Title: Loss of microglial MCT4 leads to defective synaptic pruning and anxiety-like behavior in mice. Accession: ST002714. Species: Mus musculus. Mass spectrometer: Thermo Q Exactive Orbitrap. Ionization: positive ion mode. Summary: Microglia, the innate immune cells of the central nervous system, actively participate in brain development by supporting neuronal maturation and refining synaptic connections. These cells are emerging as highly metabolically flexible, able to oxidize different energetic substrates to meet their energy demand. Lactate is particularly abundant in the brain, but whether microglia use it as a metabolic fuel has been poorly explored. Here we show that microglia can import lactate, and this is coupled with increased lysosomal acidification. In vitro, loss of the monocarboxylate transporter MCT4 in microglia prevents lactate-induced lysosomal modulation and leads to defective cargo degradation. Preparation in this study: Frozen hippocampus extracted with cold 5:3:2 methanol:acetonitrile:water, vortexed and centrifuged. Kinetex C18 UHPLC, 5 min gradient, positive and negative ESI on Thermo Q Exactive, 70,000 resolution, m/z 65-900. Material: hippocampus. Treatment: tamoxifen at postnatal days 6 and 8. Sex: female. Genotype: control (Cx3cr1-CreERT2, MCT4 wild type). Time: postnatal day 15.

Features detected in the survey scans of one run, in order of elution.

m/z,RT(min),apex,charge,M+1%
188.979,4.15,5.5e4,-,-
303.884,4.15,4.9e4,-,-
141.994,4.15,4.8e4,-,-
155.008,4.15,3.9e4,-,-
151.023,4.15,3.8e4,-,-
115.964,4.16,3.9e5,-,-
139.996,4.16,4.2e4,-,-
183.986,4.16,1.2e5,-,-
82.519,4.16,5.4e4,-,-
153.128,4.16,3.3e4,-,-
129.536,4.17,6.6e4,-,-
192.056,4.17,6.2e4,-,-
110.034,4.17,5.8e4,-,-
84.067,4.18,3.9e4,-,-
133.974,4.18,6.4e4,-,-
80.988,4.18,4.9e4,-,-
128.971,4.18,4.1e4,-,-
236.939,4.19,4.0e5,-,-
82.022,4.19,3.2e5,-,-
277.965,4.19,3.0e5,-,-
156.966,4.19,2.3e5,-,-
276.897,4.19,2.0e5,-,-
238.928,4.19,1.7e5,-,-
288.920,4.19,1.5e5,-,-
98.509,4.19,1.1e5,-,-
209.970,4.19,9.1e4,-,-
260.924,4.19,8.0e4,-,-
235.960,4.19,7.4e4,-,-
89.011,4.19,7.1e4,-,-
169.009,4.19,6.3e4,-,-
116.107,4.19,6.0e4,-,-
70.065,4.19,4.8e4,-,-
118.065,4.19,4.7e4,-,-
251.960,4.19,4.0e4,-,-
109.026,4.19,3.8e4,-,-
117.935,4.20,6.6e4,-,-
536.165,4.20,4.5e4,-,-
125.060,4.20,4.4e4,-,-
180.159,4.20,3.9e4,-,-
209.975,4.20,3.5e4,-,-
88.509,4.21,5.3e5,-,-
110.016,4.21,5.1e5,-,-
204.967,4.21,1.3e5,-,-
172.997,4.21,8.7e4,-,-
307.083,4.21,4.1e4,-,-
132.066,4.21,3.5e4,-,-
144.102,4.21,3.4e4,-,-
100.051,4.21,4.9e4,-,-
154.984,4.22,3.2e5,-,-
99.081,4.22,4.8e4,-,-
115.017,4.22,3.9e4,-,-
174.977,4.23,3.3e4,-,-
112.520,4.23,1.5e5,-,-
184.961,4.23,9.6e4,-,-
180.471,4.23,7.7e4,-,-
225.996,4.23,4.4e4,-,-
139.999,4.23,4.2e4,-,-
182.977,4.24,1.0e5,-,-
154.985,4.25,2.5e5,-,-
77.001,4.26,3.5e4,-,-
210.933,4.26,8.0e4,-,-
153.128,4.26,3.4e4,-,-
140.982,4.27,3.9e4,-,-
303.884,4.27,3.4e4,-,-
90.507,4.27,2.7e5,-,-
133.975,4.27,9.8e4,-,-
82.519,4.27,4.7e4,-,-
90.009,4.28,4.0e5,-,-
139.999,4.28,5.7e4,-,-
107.031,4.28,4.7e4,-,-
121.101,4.28,4.3e4,-,-
183.982,4.28,4.2e4,-,-
164.136,4.29,5.5e4,-,-
180.160,4.29,3.8e4,-,-
208.191,4.29,9.6e4,-,-
110.030,4.29,5.7e4,-,-
168.010,4.29,5.0e4,-,-
316.914,4.29,4.7e4,-,-
151.938,4.29,4.5e4,-,-
100.024,4.29,4.2e4,-,-
119.957,4.29,4.2e4,-,-
129.954,4.29,4.1e4,-,-
83.065,4.29,3.5e4,-,-
234.933,4.30,3.3e4,-,-
129.959,4.31,4.3e4,-,-
83.039,4.31,4.2e4,-,-
168.920,4.31,4.0e4,-,-
153.033,4.31,3.9e4,-,-
68.993,4.31,4.6e5,-,-
219.988,4.31,4.2e4,-,-
89.003,4.32,4.7e4,-,-
155.070,4.32,3.3e4,-,-
117.982,4.33,3.7e4,-,-
195.138,4.33,5.0e4,-,-
169.009,4.33,3.7e4,-,-
182.977,4.34,1.0e5,-,-
177.980,4.34,5.7e4,-,-
391.284,4.34,5.0e4,-,-
100.051,4.34,4.5e4,-,-
142.027,4.34,3.6e4,-,-
139.498,4.34,3.3e4,-,-
199.001,4.34,3.2e4,-,-
110.009,4.35,3.7e4,-,-
68.993,4.36,3.8e5,-,-
112.956,4.36,4.5e4,-,-
126.537,4.36,4.3e4,-,-
167.107,4.36,4.0e4,-,-
120.015,4.36,4.0e4,-,-
184.990,4.36,4.0e4,-,-
97.040,4.36,3.5e4,-,-
183.138,4.36,3.5e4,-,-
241.216,4.36,3.5e4,-,-
115.979,4.36,3.2e4,-,-
111.023,4.36,9.8e4,-,-
131.977,4.36,7.8e4,-,-
242.983,4.36,4.7e4,-,-
314.850,4.36,4.0e4,-,-
211.169,4.36,3.4e4,-,-
291.907,4.36,3.4e4,-,-
211.132,4.37,4.6e4,-,-
129.953,4.37,3.6e4,-,-
174.977,4.37,3.4e4,-,-
98.515,4.37,1.5e5,-,-
105.520,4.37,3.5e4,-,-
99.516,4.38,3.5e4,-,-
257.967,4.38,3.4e4,-,-
173.117,4.38,3.1e4,-,-
182.978,4.39,8.5e4,-,-
110.027,4.39,4.7e4,-,-
77.001,4.39,4.3e4,-,-
141.979,4.39,4.0e4,-,-
417.847,4.39,3.8e4,-,-
227.201,4.39,3.5e4,-,-
98.060,4.39,2.9e4,-,-
128.046,4.40,3.0e4,-,-
101.011,4.41,3.2e4,-,-
68.993,4.41,3.0e5,-,-
131.969,4.41,4.1e4,-,-
103.956,4.41,3.9e4,-,-
116.107,4.41,3.6e4,-,-
87.055,4.41,3.4e4,-,-
161.050,4.41,3.3e4,-,-
156.984,4.41,3.0e4,-,-
215.016,4.41,2.8e4,-,-
104.107,4.42,7.1e4,-,-
115.979,4.42,5.2e4,-,-
149.024,4.42,4.2e4,-,-
121.101,4.42,4.2e4,-,-
184.990,4.42,3.9e4,-,-
153.128,4.42,3.8e4,-,-
97.076,4.42,3.8e4,-,-
123.117,4.42,3.7e4,-,-
143.107,4.42,3.3e4,-,-
191.935,4.42,3.2e4,-,-
366.865,4.42,4.3e4,-,-
130.978,4.42,3.0e4,-,-
122.096,4.42,2.9e4,-,-
227.128,4.42,2.8e4,-,-
181.084,4.42,2.8e4,-,-
355.876,4.43,5.0e4,-,-
91.528,4.43,3.6e4,-,-
129.066,4.43,3.5e4,-,-
115.017,4.43,3.3e4,-,-
129.091,4.43,3.1e4,-,-
79.517,4.43,3.0e4,-,-
89.002,4.44,3.8e4,-,-
97.534,4.44,3.5e4,-,-
151.006,4.45,2.9e4,-,-
206.939,4.46,3.2e4,-,-
168.999,4.46,2.9e4,-,-
153.128,4.46,3.7e4,-,-
184.990,4.47,4.4e4,-,-
98.071,4.47,3.3e4,-,-
128.971,4.47,3.2e4,-,-
131.011,4.47,2.9e4,-,-
113.960,4.47,1.4e5,-,-
102.037,4.47,1.0e5,-,-
159.966,4.47,6.7e4,-,-
111.024,4.47,6.6e4,-,-
94.521,4.47,4.1e4,-,-
98.060,4.47,4.0e4,-,-
314.850,4.47,3.8e4,-,-
86.006,4.47,3.7e4,-,-
112.956,4.47,3.6e4,-,-
174.977,4.47,3.6e4,-,-
109.065,4.47,3.3e4,-,-
232.928,4.47,3.2e4,-,-
78.500,4.47,3.0e4,-,-
133.975,4.48,9.9e4,-,-
102.038,4.48,5.1e4,-,-
131.969,4.48,4.4e4,-,-
224.988,4.48,4.0e4,-,-
121.101,4.48,3.9e4,-,-
145.990,4.48,3.3e4,-,-
158.154,4.48,2.9e4,-,-
241.216,4.48,3.9e4,-,-
140.982,4.48,3.7e4,-,-
68.993,4.49,2.5e5,-,-
112.520,4.49,6.0e4,-,-
100.039,4.49,4.4e4,-,-
